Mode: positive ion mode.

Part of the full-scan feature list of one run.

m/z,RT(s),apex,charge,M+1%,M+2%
254.949,10,3.9e6,-,-,-
186.956,13,1.1e7,-,-,-
228.986,16,1.6e6,1,13,-
419.316,19,6.5e6,1,32,-
199.029,29,2.8e6,1,8,-
207.985,29,1.8e6,-,-,-
145.548,32,1.4e6,-,-,-
419.316,35,7.0e6,-,-,-
314.916,35,2.1e6,-,-,-
309.937,35,1.3e6,-,-,-
236.939,38,1.3e7,1,4,-
186.956,38,1.1e7,1,3,-
199.988,38,7.8e6,-,-,-
217.003,38,1.3e6,-,-,-
254.949,41,4.2e6,1,5,-
282.910,41,2.2e6,-,-,-
277.965,48,3.5e6,-,-,-
199.029,48,2.8e6,1,9,-
304.892,48,1.4e6,-,-,-
199.988,51,7.1e6,-,-,-
542.731,67,4.4e6,-,-,-
175.119,70,1.4e6,-,-,-
419.316,73,2.8e6,-,-,-
145.540,73,1.3e6,-,-,-
258.110,79,7.9e6,-,-,-
343.123,82,2.3e7,1,12,-
389.094,82,4.8e6,-,-,-
372.119,82,3.3e6,-,-,-
380.107,82,3.2e6,-,-,-
479.125,82,3.1e6,1,45,-
383.116,82,1.5e6,-,-,-
145.540,82,1.3e6,-,-,-
325.113,86,3.7e7,1,19,-
360.150,86,4.8e6,-,-,-
505.176,86,3.9e6,-,-,-
289.092,86,2.3e6,-,-,-
551.147,86,1.3e6,-,-,-
358.116,89,1.6e7,1,16,-
520.169,89,1.4e7,-,-,-
178.052,89,5.7e6,1,9,-
